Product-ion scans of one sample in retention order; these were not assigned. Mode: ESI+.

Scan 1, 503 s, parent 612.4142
(612.4120,100) | (283.1179,5) | (181.1272,4) | (115.0618,4) | (266.1406,3) | (342.0495,3) | (156.0792,3) | (310.3160,3) | (447.2954,3) | (534.2512,3)

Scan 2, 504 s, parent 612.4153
(612.4123,100) | (246.9544,8) | (233.0670,8) | (359.0992,7) | (95.0879,7) | (283.2646,7) | (610.8021,5) | (505.3376,5) | (448.3000,5) | (565.7084,5)

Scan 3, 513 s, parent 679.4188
(679.4176,100) | (184.0739,2) | (210.0789,2) | (269.1415,1) | (133.0897,1) | (84.0800,1) | (662.6699,1) | (365.2787,1) | (458.3643,1) | (617.4155,1)

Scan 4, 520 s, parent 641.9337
(641.9364,100) | (557.2888,5) | (232.0590,4) | (311.2969,4) | (109.0646,4) | (123.0783,4) | (135.0788,3) | (235.1357,3) | (235.9522,3) | (286.1859,3)

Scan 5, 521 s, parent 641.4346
(641.4371,100) | (447.2940,6) | (283.2630,5) | (639.3930,5) | (210.0821,5) | (507.3553,4) | (99.0791,4) | (389.2610,4) | (253.1088,4) | (465.2733,4)

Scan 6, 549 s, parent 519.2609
(519.2619,100) | (181.0607,4) | (517.3889,4) | (364.1798,3) | (210.0848,3) | (271.1161,3) | (104.9924,3) | (72.0818,3) | (251.2685,3) | (213.1466,2)

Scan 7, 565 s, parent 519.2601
(519.2604,100) | (157.0844,3) | (259.1802,3) | (232.0615,3) | (442.3219,2) | (517.2476,2) | (123.1219,2) | (123.0799,2) | (212.0770,2) | (161.0152,2)

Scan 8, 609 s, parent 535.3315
(363.1719,100) | (497.2791,56) | (307.1091,41) | (419.2338,30) | (364.1746,25) | (251.0459,17) | (498.2809,13) | (420.2376,12) | (308.1139,10) | (475.2956,7)

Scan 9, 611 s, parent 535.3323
(363.1714,100) | (497.2789,49) | (307.1095,36) | (419.2340,35) | (364.1770,28) | (251.0470,19) | (282.2791,10) | (308.1124,9) | (420.2391,9) | (498.2836,7)

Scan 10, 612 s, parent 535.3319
(363.1714,100) | (307.1084,52) | (497.2787,44) | (419.2355,25) | (251.0472,22) | (364.1766,17) | (420.2395,10) | (475.2973,8) | (308.1132,7) | (282.2798,6)

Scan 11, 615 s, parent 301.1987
(301.1975,100) | (199.1103,8) | (154.0504,7) | (282.2209,7) | (149.1349,7) | (109.0627,7) | (165.1266,7) | (124.0461,6) | (86.0970,6) | (183.9683,6)

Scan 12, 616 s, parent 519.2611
(519.2616,100) | (250.1454,63) | (364.1796,38) | (308.1139,24) | (296.1546,23) | (363.1745,22) | (191.1081,21) | (517.3809,20) | (232.1349,19) | (251.0476,18)

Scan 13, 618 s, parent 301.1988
(301.2003,100) | (276.2284,12) | (81.0701,8) | (210.1172,7) | (123.0802,6) | (240.0960,6) | (211.1244,5) | (85.0892,5) | (219.1230,5) | (157.0848,5)

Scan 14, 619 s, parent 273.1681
(273.1678,100) | (232.0596,34) | (155.1466,6) | (156.0677,5) | (109.1008,5) | (119.0874,5)

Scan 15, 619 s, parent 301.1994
(301.1996,100) | (124.0865,8) | (109.0647,7) | (125.9984,6) | (154.0758,5) | (255.1547,5) | (130.0670,5) | (152.1470,5) | (240.2353,5)

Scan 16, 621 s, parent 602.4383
(602.4426,100) | (490.3138,17) | (525.8961,15) | (491.3208,12) | (543.9059,11) | (600.4696,11) | (600.4327,11) | (378.1883,10) | (526.8959,9) | (130.1599,8)

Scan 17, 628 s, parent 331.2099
(331.2108,100) | (98.9858,13) | (329.2318,12) | (229.1065,10) | (111.0380,7) | (128.1080,7) | (125.0984,7) | (224.1026,7) | (295.2125,7) | (154.1308,7)

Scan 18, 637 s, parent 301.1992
(301.1996,100) | (94.0639,7) | (256.1586,6) | (165.0700,6) | (151.1526,6) | (120.0839,5) | (163.1441,5) | (175.0632,5)

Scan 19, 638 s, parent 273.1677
(273.1683,100) | (151.0811,6) | (92.0593,6) | (144.9938,5) | (232.0603,5) | (256.2592,5)

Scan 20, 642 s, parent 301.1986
(301.1984,100) | (197.0781,5) | (151.0558,4) | (197.1111,4) | (299.2132,4)

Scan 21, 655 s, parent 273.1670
(273.1680,100) | (232.0607,10) | (233.0689,8) | (255.1414,5) | (127.1121,5) | (121.1020,5) | (231.1448,5) | (213.1097,5) | (230.1431,5) | (256.1405,5)

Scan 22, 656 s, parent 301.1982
(301.1988,100) | (157.0865,6) | (257.1141,5) | (255.1588,4) | (184.1047,4) | (209.1206,4)

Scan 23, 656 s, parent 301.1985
(301.1991,100) | (90.0894,6) | (256.1654,5) | (109.0991,4) | (255.1563,4) | (117.0682,4)

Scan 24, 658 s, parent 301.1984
(301.1998,100) | (117.0706,10) | (240.2297,8) | (119.0491,6) | (255.1612,6) | (130.0646,6) | (123.0797,5) | (99.1153,5) | (132.0887,5) | (176.1059,5)

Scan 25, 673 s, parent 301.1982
(301.2000,100) | (243.1351,6) | (299.2131,6) | (159.1150,5) | (166.0846,5) | (254.1435,5) | (84.0885,5) | (120.0787,5) | (197.1181,4) | (138.0903,4)

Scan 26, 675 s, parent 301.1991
(301.1986,100) | (255.1625,10) | (120.0768,6) | (175.0961,5)

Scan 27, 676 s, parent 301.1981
(301.1999,100) | (255.1548,8) | (159.1186,7) | (167.1085,6) | (231.1353,5) | (157.0502,5) | (240.2366,5) | (173.0791,5) | (202.0867,4) | (261.1076,4)

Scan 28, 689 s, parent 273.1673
(273.1675,100) | (232.0616,38) | (144.9918,14) | (215.1661,13) | (159.0689,12) | (230.1413,9) | (106.0732,8) | (140.0733,8) | (150.0665,6) | (188.0778,6)

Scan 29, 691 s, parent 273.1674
(273.1675,100) | (232.0613,13) | (255.1819,6) | (233.0590,5) | (84.0814,5) | (190.0867,5) | (172.0784,5) | (184.1134,5)

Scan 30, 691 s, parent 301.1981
(301.1977,100) | (123.0539,11) | (255.1551,10) | (157.0841,6) | (197.1203,6) | (127.1139,5) | (168.1710,5) | (241.2338,5) | (206.1197,5) | (100.0737,5)

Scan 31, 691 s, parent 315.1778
(315.1770,100) | (232.0614,18) | (313.3723,11) | (313.2325,11) | (302.0078,7) | (174.0108,7) | (167.1005,7) | (131.0831,7) | (243.1570,6) | (137.0564,6)

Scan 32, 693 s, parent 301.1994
(301.1978,100) | (255.1601,8) | (91.0574,7) | (221.0964,5) | (97.0989,4) | (255.9921,4) | (113.0947,4)

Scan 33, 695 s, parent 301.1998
(301.1993,100) | (159.1169,18) | (240.2327,8) | (255.1595,6) | (189.1653,6) | (150.0534,5) | (197.1247,5) | (92.0591,5) | (110.0349,5) | (241.2366,5)

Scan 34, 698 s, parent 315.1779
(315.1770,100) | (100.0782,8) | (169.0829,6) | (211.1287,5)

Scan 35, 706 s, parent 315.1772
(315.1766,100) | (232.0644,18) | (208.0646,10) | (144.9920,8) | (157.0819,7) | (204.0680,7) | (80.0498,6) | (118.9703,6) | (171.0969,6) | (269.0952,6)

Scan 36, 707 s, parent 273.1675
(273.1663,100) | (144.9912,20) | (232.0612,14) | (86.0959,8) | (213.0825,5) | (271.3159,5)

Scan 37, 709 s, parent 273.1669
(273.1662,100) | (232.0610,33) | (181.1281,10) | (233.0640,10) | (198.1582,6) | (159.0674,6) | (217.1068,6) | (215.0886,6) | (255.1463,5)

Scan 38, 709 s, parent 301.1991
(301.1982,100) | (175.0360,5) | (147.1017,5) | (197.1135,5) | (240.2444,4) | (158.9701,4) | (93.0693,4)

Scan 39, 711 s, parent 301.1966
(301.1983,100) | (299.3496,6) | (159.1160,4) | (83.0119,4) | (163.1150,4) | (223.1158,4) | (152.9848,3) | (180.1100,3) | (126.0103,3) | (197.1175,3)

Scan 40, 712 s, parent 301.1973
(301.1980,100) | (117.0672,6) | (83.0508,5) | (167.0188,5) | (243.1540,5) | (157.0809,4) | (91.0576,3) | (269.1436,3) | (240.2341,3) | (117.0002,3)

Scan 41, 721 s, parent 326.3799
(326.3786,100) | (186.2235,18) | (157.0845,4) | (184.2114,3) | (243.1573,3) | (85.1039,2) | (197.0790,2) | (201.1309,2) | (177.0941,2)

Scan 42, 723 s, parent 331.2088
(331.2093,100) | (329.1958,9) | (273.1753,6) | (240.2547,6) | (273.1054,5) | (146.1032,5)

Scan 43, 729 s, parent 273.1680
(273.1682,100) | (232.0621,17) | (213.1086,10) | (104.9943,10) | (146.9931,9) | (107.9688,8) | (271.1549,7) | (244.1575,7) | (193.1201,6) | (144.9956,5)

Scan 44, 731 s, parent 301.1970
(301.1985,100) | (255.1553,13) | (157.0829,9) | (81.0697,7) | (159.1186,5) | (102.0898,5) | (182.9608,5)

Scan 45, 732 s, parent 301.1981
(301.1992,100) | (91.0532,13) | (183.1829,6) | (197.1249,5) | (240.2445,5) | (212.2352,4) | (117.0801,4) | (166.0945,4) | (168.0114,3)

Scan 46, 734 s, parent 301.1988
(301.1997,100) | (159.1168,18) | (240.2351,11) | (105.0767,8) | (217.1049,8) | (157.0843,7) | (138.9709,7) | (197.1204,6) | (178.1618,6) | (117.0736,5)

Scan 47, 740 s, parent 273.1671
(273.1681,100) | (232.0620,16) | (135.0856,10) | (181.1045,8) | (231.1374,6) | (106.0731,6) | (199.0364,6) | (230.1431,6) | (161.1289,5) | (233.0649,5)

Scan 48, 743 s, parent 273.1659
(273.1670,100) | (232.0621,27) | (144.9935,10)

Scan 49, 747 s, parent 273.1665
(273.1674,100) | (232.0592,11) | (234.0650,7) | (99.0791,6) | (233.0612,6) | (193.1200,5) | (144.9919,4)

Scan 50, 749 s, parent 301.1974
(301.1974,100) | (255.1589,8) | (120.0834,6) | (240.2316,5) | (299.1803,4) | (117.0682,4) | (133.9919,4) | (243.1585,4)

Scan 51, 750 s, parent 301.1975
(301.1971,100) | (135.0468,10) | (65.0405,6) | (117.0696,5) | (173.9913,4) | (255.1557,4) | (131.0810,4) | (261.1046,4) | (157.0835,4) | (159.1184,4)

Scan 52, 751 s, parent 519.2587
(519.2579,100) | (254.0459,7) | (232.0610,3) | (517.3373,3) | (256.0391,2) | (517.3658,2) | (436.9828,2) | (243.1515,2) | (137.0560,2) | (190.0275,2)

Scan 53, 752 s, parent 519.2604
(519.2599,100) | (254.0422,5) | (232.0610,4) | (221.1173,2) | (251.1611,1) | (437.2410,1) | (228.1225,1) | (517.4091,1) | (130.1600,1) | (263.1240,1)

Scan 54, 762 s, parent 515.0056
(186.9943,100) | (104.9917,52) | (268.9974,48) | (187.9984,5) | (270.0002,3) | (105.9944,2)

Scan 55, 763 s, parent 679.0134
(268.9981,100) | (186.9950,55) | (104.9919,14) | (433.0037,13) | (270.0014,7) | (351.0019,5) | (187.9998,2) | (271.0060,2) | (210.0505,2) | (176.0663,2)

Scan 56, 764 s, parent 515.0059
(186.9947,100) | (104.9918,68) | (268.9976,47) | (187.9984,6) | (270.0024,3) | (188.9990,1) | (105.9958,1)

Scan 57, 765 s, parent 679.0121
(268.9977,100) | (186.9947,51) | (433.0052,12) | (270.0011,6) | (351.0002,6) | (104.9912,6) | (515.0035,3) | (228.9853,2) | (210.0502,2) | (187.9990,2)

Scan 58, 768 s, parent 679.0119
(268.9972,100) | (186.9946,50) | (433.0038,13) | (270.0012,12) | (104.9914,8) | (351.0027,6) | (515.0072,4) | (228.9840,3) | (187.9991,3) | (271.0004,2)

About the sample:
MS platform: impact
Preparation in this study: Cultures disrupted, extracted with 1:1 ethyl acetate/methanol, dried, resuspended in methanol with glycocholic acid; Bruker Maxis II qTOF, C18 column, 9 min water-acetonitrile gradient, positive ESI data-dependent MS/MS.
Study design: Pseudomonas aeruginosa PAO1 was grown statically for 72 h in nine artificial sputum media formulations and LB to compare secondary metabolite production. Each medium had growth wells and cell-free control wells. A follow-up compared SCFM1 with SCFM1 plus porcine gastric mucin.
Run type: medium control
Time: 72 h
Medium: LB
Setting: static 24-well plate, 37 C
Title: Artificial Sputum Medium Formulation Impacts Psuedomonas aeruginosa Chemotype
